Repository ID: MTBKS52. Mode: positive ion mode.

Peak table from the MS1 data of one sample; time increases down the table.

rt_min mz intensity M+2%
6.33 481.309 1.9e1 -
6.33 169.970 1.9e1 -
6.35 159.963 2.0e1 -
6.35 100.510 1.9e1 -
6.37 139.988 1.8e1 -
6.37 241.885 1.5e1 -
6.38 478.151 2.4e1 -
6.38 113.963 7.2e1 -
6.43 115.965 2.0e1 -
6.43 112.956 1.4e1 -
6.43 158.009 1.2e1 -
6.44 169.975 1.9e1 -
6.44 112.014 3.3e1 -
6.45 114.963 1.3e1 -
6.46 110.018 2.4e1 -
6.46 100.510 1.9e1 -
6.47 186.957 4.8e1 -
6.47 419.099 2.2e1 -
6.47 171.993 2.2e1 -
6.50 100.508 1.9e1 -
6.51 114.967 1.9e1 -
6.51 145.924 1.3e1 -
6.53 117.939 1.6e1 -
6.53 139.985 1.3e1 -
6.55 141.958 5.4e1 -
6.55 699.186 1.8e1 -
6.55 158.000 1.2e1 -
6.56 145.956 1.6e1 -
6.58 111.985 2.9e1 -
6.60 111.517 1.4e1 -
6.60 112.014 3.9e1 -
6.60 184.980 1.4e1 -
6.62 115.964 1.9e1 -
6.63 549.311 1.9e1 -
6.65 126.957 1.2e1 -
6.66 111.519 1.2e1 -
6.66 145.932 2.0e1 -
6.66 154.983 1.7e1 -
6.68 143.956 1.2e1 -
6.68 117.935 1.2e1 -
6.70 186.955 5.7e1 -
6.71 111.986 2.6e1 -
6.71 139.985 1.3e1 -
6.72 159.963 2.2e1 -
6.72 169.981 2.2e1 -
6.74 241.887 1.4e1 -
6.74 114.965 1.2e1 -
6.75 112.518 1.2e1 -
6.76 111.520 1.2e1 -
6.79 139.989 1.7e1 -
6.81 143.956 1.8e1 -
6.81 114.972 1.5e1 -
6.86 110.017 2.9e1 -
6.87 112.016 4.2e1 -
6.87 154.994 1.8e1 -
6.90 236.942 1.3e1 -
6.92 258.883 1.4e1 -
6.92 149.951 1.4e1 -
6.92 111.515 1.2e1 -
6.93 415.149 1.3e1 -
6.95 111.982 2.7e1 -
6.95 169.980 2.3e1 -
6.96 159.967 2.1e1 -
6.97 100.505 1.8e1 -
6.97 171.996 1.7e1 -
6.98 100.509 2.1e1 -
6.98 115.968 2.3e1 -
6.99 186.959 5.2e1 -
7.00 616.286 1.3e1 -
7.02 497.140 6.0e1 -
7.02 156.965 1.8e1 -
7.04 141.960 5.3e1 -
7.04 241.876 1.5e1 -
7.04 112.014 3.4e1 -
7.06 115.966 2.2e1 -
7.09 169.978 1.8e1 -
7.10 139.987 2.1e1 -
7.10 111.518 1.5e1 -
7.10 182.978 1.1e1 -
7.13 157.991 1.6e1 -
7.14 301.065 4.4e1 -
7.14 387.148 2.4e1 -
7.14 177.128 2.2e1 -
7.15 294.217 5.3e1 -
7.15 307.089 3.6e1 -
7.15 235.165 2.6e1 -
7.15 346.256 2.1e1 -
7.15 159.118 2.0e1 -
7.15 196.137 2.0e1 -
7.15 353.227 1.3e1 -
7.15 266.060 6.5e1 -
7.15 267.066 2.4e1 -
7.17 114.971 1.9e1 -
7.18 112.016 3.2e1 -
7.20 130.966 7.3e1 -
7.20 158.002 1.3e1 -
7.21 241.883 1.6e1 -
7.21 171.997 1.3e1 -
7.23 112.017 3.6e1 -
7.24 186.958 5.4e1 -
